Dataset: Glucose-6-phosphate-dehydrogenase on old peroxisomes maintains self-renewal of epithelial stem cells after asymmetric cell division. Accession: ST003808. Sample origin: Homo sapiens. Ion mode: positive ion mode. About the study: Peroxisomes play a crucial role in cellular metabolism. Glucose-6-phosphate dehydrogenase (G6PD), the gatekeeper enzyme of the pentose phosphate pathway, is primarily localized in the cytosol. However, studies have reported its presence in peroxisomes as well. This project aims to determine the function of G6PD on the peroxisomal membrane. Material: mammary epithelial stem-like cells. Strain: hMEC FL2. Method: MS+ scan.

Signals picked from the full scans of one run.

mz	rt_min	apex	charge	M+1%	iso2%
414.100	0.41	2.1e3	-	-	-
409.100	0.44	1.6e3	-	-	-
481.200	0.68	1.6e4	-	-	-
432.200	0.71	9.7e4	-	-	-
437.200	0.71	2.8e4	-	-	-
427.100	1.22	2.1e3	-	-	-
409.100	1.66	1.3e3	-	-	-
412.200	1.80	1.2e3	-	-	-
432.200	2.00	2.1e3	-	-	-
616.200	2.07	3.9e3	-	-	-
430.200	2.07	2.3e3	-	-	-
402.200	2.37	2.3e3	-	-	-
530.400	2.85	1.4e5	-	-	-
532.400	2.88	4.8e3	-	-	-
416.200	3.80	1.4e3	-	-	-
529.400	3.87	5.5e4	-	-	-
404.100	4.00	1.7e3	-	-	-
403.200	4.14	1.9e3	-	-	-
530.400	4.51	6.3e3	-	-	-
403.200	4.88	3.5e3	-	-	-
402.200	4.95	6.7e3	-	-	-
404.200	5.02	2.8e3	-	-	-
554.200	5.05	5.4e3	-	-	-
408.200	5.12	1.9e4	-	-	-
530.400	5.19	2.6e3	-	-	-
413.200	5.25	2.6e3	-	-	-
430.400	5.56	2.6e3	-	-	-
402.200	5.63	2.2e3	-	-	-
408.200	5.87	2.1e3	-	-	-
413.200	5.93	4.5e3	-	-	-
400.200	6.85	2.4e3	-	-	-
402.200	6.98	2.8e3	-	-	-
409.100	7.05	1.7e3	-	-	-
419.200	7.46	3.8e3	-	-	-
404.200	7.63	1.9e3	-	-	-
478.400	7.66	2.0e3	-	-	-
548.400	7.70	5.3e3	-	-	-
553.400	8.10	5.4e3	-	-	-
413.200	8.17	3.3e3	-	-	-
414.200	8.54	1.9e3	-	-	-
400.200	8.54	1.8e3	-	-	-
402.100	8.61	2.4e3	-	-	-
553.400	8.64	5.1e3	-	-	-
702.400	8.71	2.3e3	-	-	-
427.200	9.09	1.9e3	-	-	-
413.200	9.15	3.1e3	-	-	-
430.400	9.29	3.5e3	-	-	-
688.400	10.00	8.0e3	-	-	-
704.400	10.44	8.8e3	-	-	-
610.100	12.75	5.0e4	-	-	-
681.400	12.92	5.9e4	-	-	-
663.400	12.92	4.4e4	-	-	-
643.400	14.98	1.2e4	-	-	-
814.700	15.39	9.7e4	-	-	-
430.400	15.66	5.7e3	-	-	-
680.400	16.14	4.0e3	-	-	-
619.400	16.34	5.2e3	-	-	-
680.400	16.58	3.0e3	-	-	-
647.400	16.64	7.1e4	-	-	-
832.200	16.95	8.3e3	-	-	-
815.700	17.25	1.6e4	-	-	-
680.400	17.43	2.5e3	-	-	-
430.400	17.59	3.9e3	-	-	-
663.400	17.80	4.3e3	-	-	-
908.200	18.20	7.8e3	-	-	-
680.400	18.20	3.4e3	-	-	-
402.200	18.27	1.7e3	-	-	-
906.200	18.31	6.9e3	-	-	-
413.200	18.31	3.2e3	-	-	-
816.700	18.41	2.4e3	-	-	-
402.100	18.44	1.4e3	-	-	-
404.200	18.64	1.7e3	-	-	-
680.400	18.92	2.9e3	-	-	-
422.200	19.22	1.3e3	-	-	-
983.200	19.59	2.5e3	-	-	-
553.400	19.80	2.0e3	-	-	-
430.200	19.87	3.5e3	-	-	-
413.200	20.10	3.1e3	-	-	-
402.200	20.31	2.8e3	-	-	-
680.400	20.37	3.5e3	-	-	-
404.200	20.37	2.0e3	-	-	-
880.700	20.54	5.0e4	1	75	19
846.700	21.19	2.4e4	-	-	-
829.700	21.43	2.2e6	1	27	-
872.800	21.43	4.5e4	-	-	-
834.700	21.43	4.2e4	-	-	-
830.800	21.46	1.1e6	1	34	-
848.700	21.46	1.1e5	1	30	-
832.700	21.46	6.1e4	-	-	-
822.700	21.46	3.5e4	-	-	-
828.700	21.49	8.6e4	-	-	-
875.700	21.49	6.4e4	-	-	-
874.800	21.49	4.6e4	-	-	-
876.800	21.76	3.7e5	1	84	-
850.700	21.76	1.6e5	1	49	-
903.800	21.76	1.3e5	-	-	-
905.800	21.97	1.4e5	-	-	-
852.700	21.97	7.8e4	-	-	-
878.800	22.00	1.3e5	1	88	32
906.800	22.17	1.2e5	1	30	-
932.800	22.17	4.4e4	-	-	-
908.800	22.34	2.6e4	-	-	-
934.800	22.34	1.6e4	-	-	-
990.900	22.51	1.3e4	-	-	-
962.900	22.51	8.4e3	-	-	-
988.900	22.54	3.2e4	-	-	-
991.900	22.71	1.3e4	-	-	-
413.200	22.85	2.6e3	-	-	-
681.400	22.98	2.4e3	-	-	-
419.200	23.12	2.0e3	-	-	-
450.200	23.12	1.7e3	-	-	-
553.400	23.36	3.6e3	-	-	-
681.400	23.53	1.8e3	-	-	-
402.200	23.56	2.7e3	-	-	-
408.200	23.63	2.3e3	-	-	-
430.200	23.66	5.3e3	-	-	-
427.200	23.80	2.1e3	-	-	-
680.400	23.97	2.6e3	-	-	-
413.200	24.20	2.8e3	-	-	-
402.200	24.48	2.7e3	-	-	-
408.200	24.61	2.2e3	-	-	-
400.200	24.78	1.6e3	-	-	-
416.200	24.92	1.8e3	-	-	-
450.200	24.92	1.6e3	-	-	-
419.200	25.02	1.9e3	-	-	-
553.400	25.05	2.4e3	-	-	-
409.100	25.05	2.3e3	-	-	-
413.200	25.09	2.2e3	-	-	-
404.100	25.26	2.4e3	-	-	-
430.400	25.29	6.7e3	-	-	-
414.200	25.29	2.1e3	-	-	-
431.100	25.32	3.7e3	-	-	-
422.200	25.36	2.8e3	-	-	-
427.200	25.39	3.2e3	-	-	-
404.200	25.39	2.3e3	-	-	-
414.100	25.76	1.5e3	-	-	-
430.400	25.80	5.5e3	-	-	-
427.200	26.00	2.6e3	-	-	-
413.200	26.31	4.1e3	-	-	-
498.900	26.51	2.6e3	-	-	-
593.800	26.65	1.7e3	-	-	-
429.200	26.75	1.9e3	-	-	-
419.100	26.82	1.3e3	-	-	-
402.100	26.85	2.0e3	-	-	-
402.200	27.12	1.7e3	-	-	-
430.400	27.32	2.9e3	-	-	-
450.200	27.36	1.3e3	-	-	-
430.200	27.49	3.6e3	-	-	-
400.200	27.59	1.9e3	-	-	-
402.200	27.73	2.2e3	-	-	-
404.200	27.80	1.7e3	-	-	-
404.100	28.10	1.3e3	-	-	-
420.100	28.27	1.2e3	-	-	-
403.100	28.82	1.3e3	-	-	-
414.100	28.92	1.3e3	-	-	-
422.200	28.98	1.6e3	-	-	-
416.200	29.09	1.6e3	-	-	-
402.200	29.15	2.3e3	-	-	-
427.200	29.59	1.3e3	-	-	-
402.200	29.66	2.0e3	-	-	-
404.200	29.90	1.4e3	-	-	-
403.100	30.07	1.3e3	-	-	-
400.200	30.20	1.3e3	-	-	-
418.200	30.20	1.0e3	-	-	-
402.200	30.54	1.5e3	-	-	-
416.200	30.54	1.4e3	-	-	-
404.200	30.68	2.0e3	-	-	-
401.100	30.78	1.3e3	-	-	-
402.200	31.12	1.8e3	-	-	-
404.000	31.12	1.1e3	-	-	-
400.200	31.19	8.5e2	-	-	-
416.200	31.26	1.7e3	-	-	-
413.200	31.29	1.8e3	-	-	-
422.100	31.49	1.0e3	-	-	-
